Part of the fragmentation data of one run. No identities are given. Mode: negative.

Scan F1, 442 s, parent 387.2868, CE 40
strong (>30%): 102.056 112.984 114.990 123.046 300.994 315.157 366.996
medium (5-30%): 60.907 87.120 179.109 239.022 254.991 259.001 269.173 299.001 326.991 341.113 346.998 369.248

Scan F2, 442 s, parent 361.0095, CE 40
strong (>30%): 89.023 157.011 293.175 321.000 340.995
medium (5-30%): 96.959 112.985 135.894 165.980 190.068 266.051 280.986 290.989 293.212 300.968 301.004 311.377 344.736

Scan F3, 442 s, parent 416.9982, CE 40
strong (>30%): 300.994
medium (5-30%): 66.988 68.893 122.079 191.073 340.988 373.203 376.995 396.997

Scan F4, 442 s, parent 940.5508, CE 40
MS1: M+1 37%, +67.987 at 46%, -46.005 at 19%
strong (>30%): 300.984
medium (5-30%): 69.933 165.977 202.035 274.135 348.283 376.105 565.825 576.638

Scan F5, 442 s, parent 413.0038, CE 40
strong (>30%): 51.951 111.913 146.961 300.993 312.994 322.197 345.129 351.932 352.991 392.990

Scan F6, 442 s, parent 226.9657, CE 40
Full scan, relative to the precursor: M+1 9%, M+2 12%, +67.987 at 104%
strong (>30%): 130.983 158.978
medium (5-30%): 70.998 86.993 102.988 114.988 140.996 142.992 163.000 178.993 181.073 206.990 207.008 210.975 214.756
weak (<5%): 92.995

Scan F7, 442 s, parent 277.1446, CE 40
strong (>30%): 134.038 192.991 205.160 228.992 256.987 277.148
medium (5-30%): 127.113 140.996 216.991 233.155 236.997 241.208

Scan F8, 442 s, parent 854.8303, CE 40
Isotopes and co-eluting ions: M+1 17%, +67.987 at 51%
strong (>30%): 159.118 300.990
medium (5-30%): 99.001 151.933 210.226 218.108 412.661 496.313

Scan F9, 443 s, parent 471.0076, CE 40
strong (>30%): 300.972 301.015 451.001 471.003
medium (5-30%): 73.001 105.055 148.003 153.049 281.249 410.994 418.115 430.983

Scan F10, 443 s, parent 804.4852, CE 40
strong (>30%): 255.233 281.248
medium (5-30%): 69.005 78.958 94.028 125.896 179.110 240.160 263.212 279.235 300.977 301.020 400.933 744.564

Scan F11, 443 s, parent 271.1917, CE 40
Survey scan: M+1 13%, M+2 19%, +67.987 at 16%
strong (>30%): 209.191 253.180 271.195
medium (5-30%): 202.994 204.989 230.988 250.996
weak (<5%): 110.045 166.994

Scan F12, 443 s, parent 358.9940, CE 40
strong (>30%): 112.986 290.992 291.201 300.999 318.987 338.995
medium (5-30%): 92.995 190.806 222.963 254.988 273.190 291.165 298.999 313.181 342.966

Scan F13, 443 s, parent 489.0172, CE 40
strong (>30%): 148.956 215.234 284.932
medium (5-30%): 120.961 125.060 154.176 216.946 236.116 297.068 300.973 301.007 428.989 436.894 444.327 449.002 468.993

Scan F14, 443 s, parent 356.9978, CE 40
strong (>30%): 112.986 151.027 159.207 174.957 193.958 215.203 215.246 240.992 276.992 288.941 288.992 289.182 290.989 296.997 309.000 311.170 316.991 336.996
medium (5-30%): 215.168

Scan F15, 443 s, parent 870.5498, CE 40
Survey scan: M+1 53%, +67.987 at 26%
strong (>30%): 214.054 214.080 300.994
medium (5-30%): 73.997

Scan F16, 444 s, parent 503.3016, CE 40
strong (>30%): 503.302
medium (5-30%): 83.050 83.930 125.061 159.183 219.230 228.983 300.980 399.259 459.323 482.992

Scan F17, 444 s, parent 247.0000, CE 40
strong (>30%): 110.975 178.948 178.992 214.963 226.993 247.000
medium (5-30%): 71.959 116.996 122.959 128.996 140.995 150.953 179.010 180.991 187.003 199.001 206.989 207.009 214.989

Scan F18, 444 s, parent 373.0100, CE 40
strong (>30%): 146.960 174.955 213.757 300.991 304.914 357.014
medium (5-30%): 91.022 110.976 118.966 208.979 213.782 225.009 228.991 236.951 266.990 292.988 305.177 312.994 325.134 327.152 332.999 334.967 352.996

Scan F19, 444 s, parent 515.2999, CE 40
strong (>30%): 146.960 174.955 242.943
medium (5-30%): 310.931

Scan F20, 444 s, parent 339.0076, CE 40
strong (>30%): 96.959 183.012 221.121 278.988 290.992 298.997 301.008 318.984
medium (5-30%): 250.997 300.973

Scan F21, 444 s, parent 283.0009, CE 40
strong (>30%): 59.013 215.165 216.992 221.194 262.998 283.004
medium (5-30%): 80.034 90.966 166.994 167.013 175.001 178.995 194.989 214.995 235.001 242.990 265.184 268.040

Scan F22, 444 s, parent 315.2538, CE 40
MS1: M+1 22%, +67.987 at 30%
strong (>30%): 315.254
medium (5-30%): 110.974 297.243 313.238
weak (<5%): 85.893 91.022 106.927 112.985 125.098 127.113 141.127 143.108 150.955 155.108 171.103 171.139 178.950 178.965 178.992 201.115 216.991 226.994 228.992 247.002 264.993 266.991 274.997 279.237 294.986 295.011 300.997

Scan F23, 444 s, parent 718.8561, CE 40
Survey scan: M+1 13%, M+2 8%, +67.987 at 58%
strong (>30%): 300.974 301.017 710.133
medium (5-30%): 174.956 474.485

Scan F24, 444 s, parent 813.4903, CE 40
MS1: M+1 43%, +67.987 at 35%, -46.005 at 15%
strong (>30%): 235.083 279.234 300.999 310.788 445.878 728.659

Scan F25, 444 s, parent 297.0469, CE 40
strong (>30%): 149.009 160.975 228.992 256.987 264.987 276.995 297.047
medium (5-30%): 92.927 102.956 112.985 116.986 132.981 160.869 216.177 216.191 216.220 225.022 248.997

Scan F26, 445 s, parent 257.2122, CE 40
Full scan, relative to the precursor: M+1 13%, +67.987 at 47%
strong (>30%): 257.212
medium (5-30%): 216.989 237.000
weak (<5%): 83.050 92.995 102.999 140.996 142.993 152.996 176.996 188.998 196.179 228.991

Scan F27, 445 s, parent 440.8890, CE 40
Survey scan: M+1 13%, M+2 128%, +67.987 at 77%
strong (>30%): 146.960 174.956 214.926 304.914
medium (5-30%): 118.967 139.071 159.194 300.972 301.012 420.990

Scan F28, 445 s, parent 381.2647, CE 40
strong (>30%): 199.133 313.238 381.269
medium (5-30%): 92.957 146.961 148.967 163.115 174.957 176.961 201.115 223.097 252.990 264.991 295.196 300.975 301.015 312.997 317.212 335.223 340.995 361.001

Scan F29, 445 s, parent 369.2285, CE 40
strong (>30%): 164.927 277.182 295.192 369.228
medium (5-30%): 136.931 146.962 174.955 232.918 288.992 301.008 328.991 348.999
weak (<5%): 207.809 367.159

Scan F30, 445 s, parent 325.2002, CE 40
strong (>30%): 257.212 304.989
medium (5-30%): 53.933 83.049 150.024 178.994 180.921 183.013 190.994 264.994 284.998 301.003

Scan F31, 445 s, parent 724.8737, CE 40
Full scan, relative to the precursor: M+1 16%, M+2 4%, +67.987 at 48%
strong (>30%): 213.769 300.998
medium (5-30%): 57.049 112.985 304.966 314.835 366.793

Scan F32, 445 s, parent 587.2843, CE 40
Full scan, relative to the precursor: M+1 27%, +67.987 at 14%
strong (>30%): 215.925 271.228 587.285
medium (5-30%): 78.958 96.854 110.976 112.985 152.995 175.040 178.949 178.965 215.900 240.991 241.011 300.986
weak (<5%): 55.047 216.114

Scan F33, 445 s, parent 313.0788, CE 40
strong (>30%): 91.021 201.112 295.227
medium (5-30%): 74.990 125.097 134.898 146.961 171.089 171.104 174.957 176.961 178.992 183.140 244.984 252.993 264.991 273.000 277.220 292.990 293.007 300.991

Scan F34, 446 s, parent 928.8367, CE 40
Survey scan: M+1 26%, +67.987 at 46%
strong (>30%): 214.949
medium (5-30%): 300.966 301.007 496.037 511.337 537.785 729.749

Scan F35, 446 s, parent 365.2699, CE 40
strong (>30%): 215.988 347.259 365.270
medium (5-30%): 132.981 160.977 228.967 278.988 297.059 301.007 316.990 324.994 344.988
weak (<5%): 64.081 129.033

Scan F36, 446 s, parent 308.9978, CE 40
strong (>30%): 96.959 104.953 137.096 171.102 308.996
medium (5-30%): 110.976 112.986 172.943 174.957 178.950 185.119 202.993 204.991 209.118 223.034 224.999 240.936 240.992 241.184 268.988 288.996 291.201 297.926 300.982
weak (<5%): 70.081

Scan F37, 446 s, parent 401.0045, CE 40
strong (>30%): 112.986 216.175
medium (5-30%): 84.978 180.974 253.876 264.992 300.979 301.015 303.125 320.999 340.987 360.995 381.000

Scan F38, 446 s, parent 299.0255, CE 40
strong (>30%): 150.989 217.265 278.991 282.997 299.030
medium (5-30%): 65.990 79.957 94.924 137.024 140.995 190.994 214.994 230.987 238.996 250.996 253.220 259.003 266.966

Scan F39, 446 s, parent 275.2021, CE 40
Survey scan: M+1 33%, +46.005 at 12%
strong (>30%): 254.991 275.206
medium (5-30%): 128.997 130.994 178.993 206.899 206.991 214.995 254.916

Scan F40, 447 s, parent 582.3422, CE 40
strong (>30%): 146.960 174.955 213.795 242.944 297.243 522.320
medium (5-30%): 78.959 93.033 129.091 183.140 195.120 301.002 310.936 333.973 378.921

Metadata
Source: Triticum aestivum
Instrument: Thermo Q Exactive HF-X Orbitrap
Preparation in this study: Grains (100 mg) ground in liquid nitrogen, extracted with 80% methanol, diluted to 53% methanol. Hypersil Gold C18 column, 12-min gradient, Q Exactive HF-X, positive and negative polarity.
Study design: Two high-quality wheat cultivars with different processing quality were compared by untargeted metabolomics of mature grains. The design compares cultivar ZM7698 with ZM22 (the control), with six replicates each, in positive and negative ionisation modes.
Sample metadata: method: negative polarity, C18; strain: Zhengmai 7698; extract: 80% methanol; material: grain
Dataset: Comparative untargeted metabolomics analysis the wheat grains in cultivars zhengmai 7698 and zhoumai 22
